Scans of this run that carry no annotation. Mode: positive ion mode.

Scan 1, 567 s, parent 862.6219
> 99.0789 17
> 115.0776 6
> 115.1095 9
> 117.0895 12
> 124.0872 9
> 157.1216 100
> 158.1251 14
> 175.1339 8
> 205.1275 6
> 215.1657 31
> 216.1637 9
> 231.1975 10
> 233.1747 11
> 234.1788 8
> 264.1916 8
> 269.2459 15
> 270.2505 9
> 273.2046 6
> 274.2107 8
> 307.2657 7
> 322.2520 7
> 349.2568 6
> 353.2241 7
> 371.2386 6
> 429.2824 14
> 527.3568 9
> 603.3934 8
> 604.4048 7
> 643.4377 7
> 661.4590 6
> 785.5483 17
> 786.0513 9
> 859.5797 13
> 859.6474 28
> 860.6476 26
> 860.9299 6

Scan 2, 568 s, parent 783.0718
> 115.0749 4
> 115.1112 37
> 116.1141 5
> 117.0908 22
> 173.1532 100
> 174.1571 11
> 175.1321 9
> 185.1331 12
> 214.1542 15
> 231.1949 33
> 232.1986 6
> 233.1743 14
> 243.1739 8
> 289.2367 11
> 291.2162 6
> 311.2184 9
> 313.1964 5
> 347.2777 4
> 369.2599 8
> 371.2402 12
> 387.2715 5
> 427.3026 6
> 429.2823 11
> 445.3120 5
> 485.3438 6
> 487.3220 6
> 543.3839 5
> 545.3671 4
> 601.4250 4
> 619.4388 4
> 659.4685 4

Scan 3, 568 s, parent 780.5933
> 115.0750 5
> 115.1119 33
> 116.1151 3
> 117.0907 24
> 157.1215 3
> 159.1383 4
> 173.1532 100
> 174.1567 9
> 175.1317 17
> 185.1331 6
> 214.1540 8
> 231.1942 32
> 232.2003 4
> 233.1747 19
> 255.1575 3
> 289.2357 9
> 291.2140 8
> 311.2191 5
> 313.1985 4
> 347.2787 7
> 349.2583 3
> 369.2592 8
> 371.2387 11
> 387.2713 4
> 427.3006 6
> 429.2820 13
> 445.3115 4
> 485.3434 6
> 487.3250 7
> 503.3528 4
> 543.3841 6
> 545.3643 3
> 601.4280 4
> 737.5015 3
> 775.5513 3

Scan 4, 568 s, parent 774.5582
> 101.0987 6
> 115.1114 37
> 116.1140 6
> 117.0901 42
> 159.1369 11
> 173.1535 100
> 174.1564 9
> 175.1335 15
> 231.1943 35
> 232.1942 6
> 233.1747 22
> 234.1722 5
> 249.2031 12
> 255.1571 10
> 262.2556 18
> 263.2517 5
> 289.2365 5
> 291.2161 6
> 311.2203 18
> 329.2298 6
> 349.2603 10
> 369.2620 8
> 371.2385 17
> 387.2693 10
> 427.3028 11
> 429.2816 17
> 430.2842 6
> 445.3092 13
> 485.3459 11
> 487.3188 6
> 503.3540 14
> 543.3871 13
> 559.3860 6
> 601.4280 7
> 659.4684 9
> 771.5834 7

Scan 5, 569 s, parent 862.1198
> 99.0818 8
> 101.0689 8
> 115.0750 17
> 116.0771 7
> 117.0888 11
> 157.1219 100
> 158.1239 9
> 175.1308 16
> 215.1635 46
> 216.1684 10
> 233.1761 22
> 235.1643 7
> 255.1587 11
> 269.2477 15
> 273.2055 20
> 283.2626 14
> 291.2231 11
> 349.2578 7
> 371.2393 9
> 429.2826 13
> 430.2933 8
> 487.3236 11
> 527.3509 11
> 545.3600 12
> 785.5449 19
> 786.0448 11
> 792.5848 10
> 853.5883 10
> 854.1122 9
> 859.6476 17
> 862.1220 9

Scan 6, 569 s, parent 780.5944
> 101.0949 3
> 115.0758 5
> 115.1120 37
> 116.1150 4
> 117.0904 26
> 173.1534 100
> 174.1561 9
> 175.1328 21
> 185.1342 6
> 214.1544 11
> 231.1954 34
> 232.1975 3
> 233.1750 22
> 289.2362 13
> 291.2171 7
> 311.2182 7
> 313.1985 3
> 347.2794 6
> 349.2566 3
> 369.2608 7
> 371.2399 12
> 387.2731 5
> 405.3203 3
> 427.3033 7
> 429.2816 13
> 445.3132 5
> 485.3420 5
> 487.3246 8
> 543.3867 5
> 545.3655 4
> 601.4260 4
> 659.4723 3
> 717.5115 3
> 737.5023 4

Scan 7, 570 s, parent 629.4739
> 107.0860 4
> 137.1215 2
> 139.1015 2
> 165.1274 3
> 167.1060 2
> 195.1002 2
> 212.9761 2
> 235.1322 3
> 283.2594 3
> 309.1604 2
> 313.1263 2
> 317.1717 100
> 318.1743 25
> 319.1870 7
> 323.1473 3
> 345.1997 4
> 347.2153 5
> 375.2510 4
> 465.2144 2
> 471.3770 2
> 626.4987 3
> 629.4755 40

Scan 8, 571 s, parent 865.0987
> 89.0523 6
> 117.0888 8
> 119.0895 6
> 135.0817 7
> 157.1208 29
> 173.1542 7
> 174.1555 8
> 185.1352 7
> 215.1602 7
> 227.1194 8
> 235.1565 7
> 255.2263 9
> 265.1472 6
> 273.2062 11
> 299.2614 7
> 311.2975 7
> 313.1590 8
> 322.2303 6
> 353.2264 9
> 371.2433 8
> 429.2796 10
> 430.2835 7
> 469.3099 10
> 571.3867 7
> 603.4174 8
> 661.4429 7
> 679.4535 6
> 785.5471 43
> 786.0507 30
> 786.5518 23
> 787.0427 7
> 823.8777 7
> 842.3748 6
> 861.6520 14
> 863.5621 9
> 865.0968 100

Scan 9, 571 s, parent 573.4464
> 87.9769 4
> 109.1006 5
> 125.0317 4
> 145.1024 5
> 153.0872 5
> 177.1035 5
> 181.0904 4
> 223.0820 4
> 223.1861 6
> 227.2000 9
> 228.2002 4
> 233.1148 100
> 234.1197 10
> 235.1291 5
> 239.1207 4
> 245.0958 5
> 251.1252 10
> 254.1031 4
> 261.1455 14
> 263.1627 20
> 283.2674 5
> 291.1928 16
> 292.1936 8
> 311.8483 5
> 383.2428 5
> 385.1008 5
> 393.2091 5
> 400.2737 6
> 429.2802 6
> 487.4114 4
> 493.3139 4
> 515.3925 5
> 519.2607 5
> 571.4485 4
> 571.4893 5
> 573.4496 24

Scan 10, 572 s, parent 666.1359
> 110.1117 19
> 115.0750 22
> 117.0914 51
> 175.1297 67
> 189.1672 24
> 201.1649 22
> 228.2081 21
> 233.1762 48
> 255.2311 35
> 256.2347 22
> 273.1667 19
> 283.2614 100
> 284.2671 25
> 291.2156 28
> 294.1401 22
> 309.2751 28
> 311.2921 29
> 313.1992 18
> 385.2360 43
> 389.2465 30
> 390.2519 21
> 411.2826 24
> 429.2794 20
> 467.3057 19
> 488.3309 18
> 496.2614 20
> 505.3386 31
> 661.4513 19
> 663.4355 21
> 663.4999 21
> 663.5446 46

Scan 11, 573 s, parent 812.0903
> 115.1118 14
> 117.0891 15
> 118.0935 6
> 168.0497 6
> 173.1526 27
> 175.1336 11
> 177.1144 6
> 200.9756 6
> 214.1482 8
> 221.1423 6
> 227.2010 10
> 231.1958 20
> 233.1753 6
> 241.2158 8
> 255.2310 100
> 256.2330 21
> 269.2496 16
> 270.2502 9
> 283.2614 62
> 284.2685 20
> 301.2722 6
> 327.2982 6
> 369.2521 8
> 371.2365 11
> 429.2821 10
> 430.2818 8
> 493.0040 6
> 501.2870 7
> 503.3483 8
> 529.3196 8
> 531.3719 7
> 561.4146 8
> 785.5480 21
> 787.0430 7

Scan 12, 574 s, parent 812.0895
> 115.0750 6
> 115.1109 20
> 117.0904 16
> 133.0823 6
> 173.1541 56
> 174.1542 7
> 175.1330 9
> 177.1099 5
> 227.2026 9
> 231.1964 30
> 232.1981 5
> 233.1731 13
> 255.2307 54
> 256.2349 24
> 261.1451 5
> 269.2459 10
> 270.2517 6
> 283.2609 100
> 284.2648 14
> 285.2693 6
> 289.2357 9
> 369.2583 8
> 387.2722 6
> 429.2806 7
> 445.3076 7
> 446.2805 5
> 485.3401 6
> 487.3168 6
> 525.8473 5
> 543.3827 7
> 680.4744 5
> 810.5864 6

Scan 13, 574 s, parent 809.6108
> 115.0730 14
> 115.1112 49
> 117.0920 19
> 157.1224 8
> 173.1532 61
> 174.1573 11
> 175.1323 27
> 176.1320 7
> 214.1537 10
> 227.1995 9
> 231.1933 21
> 232.1944 12
> 233.1738 23
> 247.1889 8
> 249.2101 8
> 255.1701 7
> 255.2310 67
> 256.2356 15
> 269.2484 19
> 270.2465 9
> 283.2629 100
> 284.2660 18
> 289.2343 13
> 347.2814 7
> 372.2447 8
> 387.2717 7
> 405.3171 7
> 425.3261 10
> 427.2975 9
> 429.2857 14
> 487.3204 7
> 737.5035 8
> 795.5506 9

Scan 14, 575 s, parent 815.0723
> 115.1110 6
> 117.0898 4
> 173.1530 20
> 174.1542 5
> 185.1339 3
> 231.1955 8
> 234.1648 3
> 249.2049 3
> 255.1570 4
> 255.2321 10
> 269.2449 3
> 283.2647 4
> 284.2658 7
> 311.2149 4
> 327.2145 3
> 369.2607 6
> 371.2368 3
> 387.2718 4
> 429.2806 4
> 485.3390 3
> 487.3219 3
> 503.3569 3
> 504.2989 3
> 543.3797 3
> 811.6616 3
> 815.0700 100

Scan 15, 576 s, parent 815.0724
> 115.1126 8
> 117.0900 3
> 173.1540 28
> 174.1559 4
> 185.1324 5
> 214.1537 5
> 231.1951 8
> 243.1764 4
> 249.2052 2
> 289.2368 2
> 311.2224 3
> 347.2777 2
> 369.2601 4
> 371.2428 5
> 427.3064 4
> 429.2810 5
> 445.3116 4
> 446.3202 2
> 485.3458 4
> 487.3239 4
> 543.3853 2
> 659.4679 3
> 795.5490 2
> 812.0950 2
> 812.5897 2
> 813.0950 2
> 815.0732 100

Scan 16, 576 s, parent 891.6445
> 81.0715 12
> 81.0849 15
> 113.0083 15
> 115.0744 39
> 157.1227 100
> 158.1254 20
> 173.1560 21
> 175.1354 32
> 183.1008 13
> 185.1316 13
> 206.1430 15
> 215.1640 46
> 216.1693 19
> 221.1414 14
> 233.1770 27
> 235.1631 13
> 273.2010 22
> 331.2499 24
> 353.2309 19
> 371.2428 21
> 397.3911 14
> 411.2712 22
> 429.2831 30
> 430.2914 18
> 435.2409 15
> 469.3105 12
> 487.3316 14
> 738.4283 13
> 814.5655 19
> 815.0717 22
> 815.5840 19
> 874.4423 12
> 888.6517 19
> 889.4166 12
> 889.7384 20
> 891.6356 20

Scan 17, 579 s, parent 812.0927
> 101.0955 5
> 115.0741 7
> 115.1118 44
> 116.1146 5
> 117.0903 30
> 159.1368 5
> 173.1535 100
> 174.1559 12
> 175.1328 13
> 185.1335 16
> 214.1541 17
> 231.1946 40
> 232.1988 7
> 233.1746 18
> 243.1749 5
> 255.1555 5
> 289.2370 13
> 311.2180 7
> 347.2804 6
> 349.2592 4
> 369.2623 9
> 371.2397 13
> 387.2719 5
> 427.3026 6
> 429.2822 14
> 445.3125 6
> 485.3432 5
> 487.3226 6
> 543.3890 5
> 545.3663 4
> 601.4265 5
> 812.0926 5

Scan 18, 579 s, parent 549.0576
> 145.1120 40
> 173.1534 100
> 255.1550 38
> 298.3407 61
> 306.1389 34
> 311.2172 65
> 363.1739 35
> 371.2397 37
> 372.2394 71
> 387.2792 40
> 429.2764 51
> 445.3170 48
> 505.3358 34
> 543.3882 52

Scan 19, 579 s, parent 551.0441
> 123.0438 10
> 173.1515 18
> 276.1580 12
> 291.1966 11
> 298.3430 15
> 311.2227 11
> 333.2403 10
> 369.2700 12
> 387.2753 21
> 389.2488 14
> 413.2179 10
> 429.2713 10
> 435.4377 10
> 548.3467 14
> 551.0443 100

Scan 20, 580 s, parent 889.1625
> 99.0799 30
> 101.0925 8
> 115.0746 23
> 117.0898 25
> 157.1219 100
> 158.1257 15
> 159.1286 11
> 167.1115 8
> 173.1531 11
> 175.1340 17
> 177.1169 11
> 197.1190 8
> 206.1390 14
> 215.1625 38
> 233.1751 42
> 234.1702 8
> 235.1566 13
> 264.1795 12
> 273.2040 13
> 283.2553 13
> 291.2154 9
> 293.6997 9
> 295.1888 11
> 331.2453 12
> 353.2264 9
> 371.2407 13
> 411.2834 8
> 429.2814 10
> 545.3605 9
> 814.5731 16
> 815.0774 11
> 885.5906 8
> 885.6511 9
> 886.5891 12
> 886.6485 15
> 887.6559 15

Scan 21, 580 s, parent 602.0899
> 99.0788 8
> 101.0623 8
> 125.0985 10
> 129.0969 8
> 139.0756 8
> 157.1219 18
> 159.0403 9
> 193.0877 20
> 249.1059 8
> 253.2214 8
> 261.1455 100
> 262.1504 16
> 263.1634 12
> 289.1477 10
> 313.2081 9
> 315.1593 10
> 331.2148 9
> 343.2212 8
> 347.2153 13
> 371.2245 10
> 487.3268 10
> 545.2570 8
> 545.3737 10
> 599.4241 17
> 600.4238 18

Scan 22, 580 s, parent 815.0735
> 115.1118 5
> 117.0912 2
> 173.1534 12
> 174.1573 2
> 175.1343 1
> 185.1344 3
> 214.1542 2
> 231.1953 4
> 233.1742 1
> 243.1762 1
> 255.1557 1
> 272.1934 1
> 289.2382 1
> 311.2195 2
> 313.1977 1
> 347.2817 1
> 369.2607 2
> 371.2396 2
> 387.2717 1
> 427.3031 1
> 429.2828 2
> 430.2845 1
> 485.3416 1
> 487.3253 2
> 543.3840 1
> 813.0952 1
> 815.0739 100

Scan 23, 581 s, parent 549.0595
> 115.1113 84
> 173.1535 100
> 285.2939 37
> 298.3468 41
> 311.2186 37
> 312.2218 40
> 369.2568 50
> 371.2419 52
> 372.2469 36
> 380.7525 57
> 429.2849 41
> 438.8110 40
> 445.3277 56

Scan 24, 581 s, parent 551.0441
> 115.1188 16
> 163.0766 10
> 173.1540 12
> 283.1888 11
> 298.3437 17
> 311.2173 11
> 313.1726 10
> 327.2118 11
> 371.2454 19
> 387.2776 11
> 389.2532 17
> 428.3078 16
> 429.2764 13
> 437.2980 12
> 548.3962 10
> 549.3250 14
> 551.0446 100

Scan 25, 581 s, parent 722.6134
> 90.0626 5
> 133.0836 10
> 135.1190 5
> 137.1329 5
> 147.1199 6
> 151.1212 5
> 157.0958 6
> 165.1405 5
> 177.1171 7
> 178.1123 6
> 178.1734 5
> 186.1232 7
> 193.1185 5
> 194.1327 5
> 216.0770 5
> 217.1560 5
> 227.2017 11
> 255.2316 71
> 256.2357 20
> 269.2452 9
> 283.2628 100
> 284.2679 28
> 297.2828 12
> 304.3094 5
> 309.1399 7
> 309.2774 5
> 311.2928 7
> 335.3417 5
> 407.9486 5
> 412.3447 5
> 425.2141 5
> 461.2591 5
> 467.3739 5
> 677.9955 5
> 685.4497 5
> 719.5322 9

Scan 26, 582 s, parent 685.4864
> 115.0768 18
> 117.0895 35
> 118.0923 14
> 175.1328 21
> 233.1187 17
> 233.1729 24
> 291.2161 18
> 313.1979 24
> 331.2076 16
> 345.2042 14
> 351.2217 16
> 361.2326 14
> 371.2453 14
> 371.7435 13
> 399.2108 15
> 401.2323 17
> 403.2443 60
> 404.2508 21
> 409.2672 14
> 409.7774 20
> 429.2746 19
> 447.2960 25
> 487.3260 14
> 505.3322 21
> 545.3739 15
> 561.3682 13
> 563.3813 21
> 621.4153 17
> 683.5413 100

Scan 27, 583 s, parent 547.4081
> 100.0827 68
> 117.0881 72
> 151.0861 70
> 173.1561 68
> 202.0620 70
> 207.1093 81
> 209.0800 70
> 231.1937 87
> 242.2739 77
> 249.1507 81
> 311.2342 81
> 314.2019 77
> 333.2922 74
> 334.8865 68
> 361.2194 72
> 399.2642 74
> 428.3167 68
> 429.2876 77
> 445.2552 81
> 545.4152 100

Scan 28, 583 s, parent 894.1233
> 99.0791 15
> 119.0877 9
> 128.9571 9
> 149.1002 9
> 151.0739 8
> 157.1220 33
> 163.1083 9
> 175.1367 10
> 206.1417 10
> 215.1650 13
> 281.2199 9
> 281.2495 10
> 283.2628 29
> 296.1973 9
> 309.2834 18
> 311.2950 42
> 312.2961 11
> 369.1923 12
> 371.2434 9
> 429.2809 12
> 430.2950 9
> 435.2355 9
> 457.2906 11
> 499.1891 10
> 559.2577 9
> 585.4020 11
> 613.4120 10
> 717.4713 10
> 737.5004 9
> 812.5957 11
> 814.5682 36
> 815.0642 26
> 815.5724 15
> 816.0864 10
> 891.8425 11
> 894.1189 100

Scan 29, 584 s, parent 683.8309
> 87.0450 85
> 115.0784 40
> 117.0907 69
> 118.0950 34
> 167.1031 30
> 175.1337 100
> 176.1370 41
> 233.1764 51
> 244.1679 44
> 291.2203 31
> 313.1985 66
> 339.1302 29
> 371.2375 36
> 375.2129 47
> 389.2538 33
> 399.2195 35
> 400.2122 30
> 400.2651 33
> 401.2600 40
> 403.2488 49
> 429.2820 35
> 447.2892 44
> 495.2657 53
> 505.3360 30
> 551.3205 44
> 563.3787 50
> 621.4173 35
> 679.4555 61
> 681.5636 38

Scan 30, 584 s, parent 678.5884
> 85.1037 6
> 89.0618 11
> 117.0922 17
> 157.1239 5
> 181.1228 6
> 227.1993 25
> 228.2029 15
> 233.1525 9
> 234.1776 6
> 254.1510 5
> 255.1816 12
> 255.2321 100
> 256.2350 24
> 257.2383 7
> 269.2489 15
> 270.2513 6
> 273.2405 6
> 283.2618 93
> 284.2646 33
> 285.2668 6
> 315.8883 5
> 440.2010 8
> 447.2906 8
> 495.2646 13
> 551.3236 16
> 564.3922 6
> 575.3643 6
> 593.8729 6
> 607.3812 6
> 621.4205 5
> 675.4762 9
> 675.4949 8
> 675.5195 6
> 676.4503 10
> 676.5065 11
> 678.5927 6

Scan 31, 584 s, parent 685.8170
> 87.0426 10
> 99.0781 9
> 115.0746 7
> 117.0903 11
> 175.1329 9
> 233.1754 8
> 355.0681 5
> 371.2381 9
> 380.2517 6
> 380.7524 8
> 385.2276 6
> 389.2479 6
> 390.2491 6
> 399.2158 7
> 403.2465 14
> 409.2727 9
> 429.2821 6
> 447.2920 8
> 525.3554 6
> 563.3326 6
> 563.3723 12
> 564.3793 6
> 641.4596 6
> 679.4612 12
> 683.5411 100

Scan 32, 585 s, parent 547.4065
> 123.0402 87
> 123.0888 56
> 151.1148 52
> 151.1470 63
> 152.0960 69
> 173.1507 100
> 205.1218 57
> 239.0666 72
> 247.1237 81
> 287.0894 65
> 298.3461 59
> 301.1077 56
> 359.2200 50
> 378.9242 59
> 437.2930 69
> 487.4140 65
> 494.3234 59
> 545.2126 57
> 545.4200 65

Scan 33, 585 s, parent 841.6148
> 115.1112 48
> 117.0910 70
> 173.1536 100
> 174.1548 13
> 176.1348 13
> 185.1339 23
> 189.1508 19
> 209.1168 12
> 231.1960 36
> 233.1751 42
> 261.1723 16
> 289.2400 21
> 307.2480 14
> 313.1984 11
> 371.2417 21
> 372.2393 14
> 407.2959 16
> 427.3057 11
> 429.2806 21
> 430.2781 12
> 445.3109 14
> 487.3206 16
> 556.3647 15
> 814.5768 18
> 815.0537 12
> 838.7524 12
> 839.6051 14
> 841.6180 23

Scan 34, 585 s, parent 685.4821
> 87.0435 28
> 99.0781 16
> 117.0922 30
> 175.1312 27
> 187.1376 15
> 203.1306 16
> 233.1753 38
> 291.2153 12
> 313.1958 21
> 319.2292 15
> 359.2092 13
> 371.2416 21
> 380.2401 14
> 387.2323 13
> 403.2456 27
> 431.2744 17
> 447.2954 26
> 448.2936 14
> 467.3031 16
> 496.3286 39
> 505.3304 22
> 561.4763 17
> 563.3782 24
> 621.4255 19
> 679.4612 18
> 683.4164 20
> 683.5388 100
> 683.6293 19

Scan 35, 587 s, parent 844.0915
> 115.1117 6
> 117.0906 9
> 173.1529 29
> 174.1584 7
> 175.1334 2
> 185.1328 4
> 214.1538 4
> 231.1953 10
> 233.1741 5
> 255.1498 2
> 290.2415 3
> 301.2172 2
> 369.2622 3
> 371.2386 6
> 372.2442 3
> 387.2628 2
> 427.2986 3
> 429.2780 8
> 487.3118 2
> 543.3815 4
> 604.4191 2
> 620.4489 2
> 795.5464 2
> 841.6042 3
> 841.9155 4
> 844.0932 100

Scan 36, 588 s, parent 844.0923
> 115.1117 7
> 117.0919 5
> 173.1540 24
> 174.1555 3
> 175.1327 2
> 185.1337 4
> 214.1547 6
> 231.1938 12
> 233.1730 4
> 243.1774 2
> 255.1561 2
> 289.2369 2
> 311.2184 3
> 313.2001 2
> 369.2632 3
> 371.2419 5
> 372.2416 2
> 387.2726 3
> 429.2824 4
> 445.3178 3
> 485.3458 2
> 487.3264 3
> 543.3842 3
> 619.4413 2
> 795.5552 2
> 841.1084 2
> 841.6158 4
> 841.9185 2
> 844.0933 100

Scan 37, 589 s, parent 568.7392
> 115.1116 40
> 116.1180 32
> 121.1039 37
> 132.9837 29
> 153.1292 31
> 173.1551 50
> 259.1310 100
> 283.2838 40
> 307.2446 33
> 310.3119 29
> 408.2758 51
> 413.2262 29
> 428.2991 39
> 505.3311 32
> 525.3480 49
> 544.3757 34
> 563.3677 33

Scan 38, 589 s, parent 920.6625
> 115.0756 29
> 117.0894 18
> 135.0831 13
> 155.1045 13
> 157.1219 100
> 168.1093 14
> 173.1507 22
> 175.1362 38
> 177.1188 19
> 206.1412 19
> 215.1644 54
> 216.1780 13
> 233.1721 31
> 255.1573 17
> 293.2052 19
> 311.3528 14
> 322.2234 14
> 331.2468 15
> 339.0714 13
> 353.2265 16
> 371.2415 26
> 372.2367 16
> 377.2473 13
> 411.2708 16
> 429.2802 28
> 430.2779 14
> 554.3763 16
> 585.3995 16
> 601.3746 17
> 795.5362 16
> 843.6127 17
> 844.0995 13
> 893.6114 13
> 917.6821 36
> 918.6992 18
> 920.6666 26

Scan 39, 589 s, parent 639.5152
> 124.0872 6
> 132.9837 7
> 181.2031 5
> 190.0216 5
> 221.1944 5
> 235.1720 5
> 241.1478 7
> 252.1231 5
> 256.2337 7
> 267.1104 6
> 279.1505 4
> 283.2628 19
> 292.1218 5
> 297.2996 6
> 309.1786 4
> 309.2742 15
> 310.2818 14
> 311.2936 15
> 312.2968 6
> 325.1245 5
> 327.1808 6
> 337.1639 6
> 353.2316 12
> 386.9674 6
> 389.2368 5
> 447.2903 5
> 469.3214 6
> 475.0508 5
> 478.2726 5
> 622.7761 6
> 636.5909 9
> 636.9633 5
> 637.1827 6
> 637.3321 6
> 637.5283 12
> 639.5167 100

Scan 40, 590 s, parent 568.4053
> 117.0906 72
> 173.1527 100
> 233.1782 32
> 259.1305 46
> 269.2491 46
> 282.2820 43
> 283.2255 36
> 301.2046 33
> 310.3090 34
> 311.2174 41
> 313.2059 44
> 409.2748 46
> 428.2811 45
> 429.2838 72
> 445.3007 35
> 499.2594 32
> 544.8734 36
> 563.3686 77
> 564.8419 34
> 565.3458 46

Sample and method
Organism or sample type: Homo sapiens
Instrument: maXis
Time: lab visit
Treatment: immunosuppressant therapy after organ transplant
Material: hand skin swab
Extract: methanol 100%
Side: Left
Method: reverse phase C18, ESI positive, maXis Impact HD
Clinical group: transplant recipients, chronic illness
Project: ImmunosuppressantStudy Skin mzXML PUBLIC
